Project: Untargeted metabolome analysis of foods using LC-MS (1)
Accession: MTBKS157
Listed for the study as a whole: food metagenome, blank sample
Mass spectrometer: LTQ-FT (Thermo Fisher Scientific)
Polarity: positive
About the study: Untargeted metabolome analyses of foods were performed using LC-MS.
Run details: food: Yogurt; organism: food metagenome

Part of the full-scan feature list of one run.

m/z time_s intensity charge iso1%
992.740 2938 1.3e5 - -
1285.803 2938 1.2e5 - -
1240.425 2938 1.0e5 - -
964.437 2938 9.7e4 - -
1081.275 2938 9.7e4 - -
993.342 2938 9.4e4 - -
1082.651 2938 9.0e4 2 92
1052.296 2938 9.0e4 - -
1237.317 2938 8.2e4 - -
1082.899 2938 7.5e4 - -
1082.779 2938 6.3e4 2 117
1235.027 2940 3.0e5 - -
911.889 2940 2.4e5 - -
1080.524 2940 2.0e5 2 122
960.688 2940 1.7e5 - -
1051.386 2940 1.6e5 1 67
964.354 2940 1.5e5 - -
1081.150 2940 1.4e5 - -
1235.457 2940 1.4e5 - -
1139.041 2940 1.3e5 - -
961.023 2940 1.2e5 - -
1440.195 2940 1.2e5 3 282
960.466 2940 1.1e5 3 149
1234.587 2940 9.1e4 1 69
954.711 2940 8.0e4 - -
1237.600 2940 8.0e4 - -
827.618 2940 7.6e4 - -
1440.030 2940 7.3e4 3 307
1138.789 2940 6.9e4 2 203
1139.542 2940 6.6e4 - -
1237.747 2940 6.1e4 - -
911.288 2942 2.7e5 1 24
912.089 2942 1.4e5 - -
1234.601 2942 1.2e5 1 51
1138.583 2942 1.1e5 - -
911.087 2942 1.1e5 - -
1237.461 2942 1.1e5 - -
1237.172 2942 7.7e4 - -
1234.742 2944 2.0e5 1 30
1231.425 2944 1.3e5 2 90
1284.804 2944 1.1e5 - -
1231.171 2944 1.1e5 2 148
963.851 2944 7.2e4 - -
1361.981 2944 6.7e4 2 145
1362.230 2946 9.3e4 - -
1090.184 2946 7.8e4 - -
1446.525 2947 1.0e5 - -
1354.233 2947 7.9e4 - -
1089.983 2947 6.6e4 - -
1354.484 2951 7.7e4 - -
1241.892 2951 6.7e4 - -
1052.115 2953 1.2e5 - -
1366.742 2953 9.8e4 - -
1354.736 2953 8.3e4 - -
1360.390 2955 1.8e5 3 231
1059.813 2955 1.6e5 - -
842.466 2955 1.3e5 2 75
613.776 2955 1.2e5 - -
1354.355 2955 9.6e4 2 87
1300.432 2955 8.5e4 2 89
1040.949 2955 7.6e4 - -
968.513 2955 7.3e4 2 159
1442.110 2957 1.3e5 1 40
1081.582 2957 1.3e5 2 139
1442.444 2957 1.2e5 - -
1441.775 2957 1.1e5 1 86
969.264 2957 9.9e4 - -
1081.332 2957 9.9e4 2 189
789.133 2957 9.3e4 - -
994.730 2957 9.3e4 - -
552.401 2957 9.1e4 - -
1040.350 2957 6.7e4 - -
1117.349 2957 6.2e4 2 84
1060.063 2959 3.1e5 2 121
1020.553 2959 2.6e5 - -
959.228 2959 2.0e5 2 76
963.783 2959 1.2e5 - -
935.268 2959 8.6e4 2 91
1285.561 2959 8.1e4 - -
966.118 2959 7.6e4 - -
767.620 2959 7.3e4 - -
959.189 2959 7.1e4 - -
842.215 2959 7.1e4 2 159
1366.395 2959 7.0e4 - -
959.478 2961 2.3e5 - -
972.755 2961 2.0e5 2 82
972.505 2961 1.4e5 2 138
1242.661 2961 1.0e5 2 120
994.328 2961 1.0e5 - -
1285.108 2961 9.0e4 - -
935.517 2961 8.8e4 2 89
1180.863 2961 8.8e4 - -
1083.684 2961 7.9e4 - -
1181.614 2961 7.8e4 - -
424.925 2961 7.7e4 - -
394.574 2961 7.4e4 - -
994.530 2961 7.3e4 - -
1291.345 2961 7.0e4 - -
848.652 2961 6.7e4 - -
1053.571 2961 6.6e4 - -
